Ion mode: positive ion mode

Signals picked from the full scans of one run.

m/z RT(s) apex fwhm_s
100.013 977 1.2e1 9
709.646 977 8.1e0 3
185.127 977 7.2e0 3
554.558 978 3.3e1 5
524.511 978 2.9e1 3
548.520 978 2.8e1 3
617.571 978 2.1e1 5
634.622 978 3.5e1 4
630.573 978 2.1e1 6
560.529 978 2.0e1 6
737.670 978 6.1e0 6
648.634 979 3.2e1 6
522.517 979 2.4e1 4
149.034 979 1.3e1 3
533.477 979 1.2e1 3
574.537 979 1.9e1 6
284.919 979 1.4e1 6
726.669 979 1.4e1 5
657.584 979 1.4e1 4
691.673 979 1.3e1 5
393.313 979 1.0e1 4
504.451 980 8.1e0 6
566.567 980 3.9e1 6
143.963 980 2.9e1 17
686.643 980 2.3e1 14
635.624 980 2.2e1 3
627.576 980 1.6e1 4
556.590 980 1.5e1 4
436.357 980 1.2e1 4
530.475 980 1.1e1 2
257.148 980 7.1e0 5
604.579 981 3.8e1 29
552.555 981 3.5e1 10
650.657 981 2.8e1 5
140.999 981 2.5e1 4
482.457 981 1.3e1 5
157.091 981 1.2e1 4
105.953 981 1.1e1 6
517.445 981 6.1e0 2
660.633 981 2.4e1 5
676.667 981 2.3e1 7
577.551 981 2.0e1 6
615.550 981 1.5e1 4
186.988 981 1.4e1 4
217.102 982 1.9e1 6
586.531 982 1.9e1 6
573.506 982 1.6e1 10
518.470 982 1.0e1 5
102.128 982 3.6e1 11
692.715 982 2.2e1 3
547.500 982 1.4e1 3
250.182 982 1.2e1 4
762.689 982 8.1e0 3
579.561 983 2.9e1 5
526.545 983 2.1e1 5
651.656 983 1.8e1 8
594.597 983 4.0e1 9
624.633 983 3.6e1 8
103.959 983 2.5e1 31
637.661 983 2.4e1 3
672.654 983 2.4e1 4
406.329 983 2.0e1 10
391.283 983 1.9e1 5
724.720 983 1.2e1 7
259.159 983 9.1e0 7
581.589 984 2.6e1 4
623.627 984 2.4e1 5
640.578 984 1.5e1 7
105.958 984 1.3e1 6
602.578 984 2.3e1 4
567.568 984 2.2e1 9
600.554 984 2.0e1 9
511.501 984 1.3e1 3
223.997 984 1.1e1 4
142.989 984 1.1e1 4
750.684 984 8.1e0 4
568.580 985 3.5e1 8
524.518 985 2.8e1 5
662.657 985 2.8e1 4
638.656 985 2.4e1 6
141.957 985 1.2e1 5
564.552 985 3.6e1 8
618.593 985 3.2e1 3
639.213 985 1.7e1 5
613.186 985 1.6e1 5
185.114 985 7.2e0 4
184.987 986 3.5e1 4
663.661 986 2.2e1 4
661.647 986 2.0e1 3
633.618 986 1.9e1 6
645.609 986 1.9e1 3
339.357 986 1.5e1 6
520.499 986 1.4e1 5
453.783 986 1.3e1 4
136.023 986 1.1e1 5
749.536 986 8.1e0 3
593.580 986 3.1e1 6
647.639 986 2.9e1 3
554.571 986 2.7e1 10
642.578 986 2.0e1 5
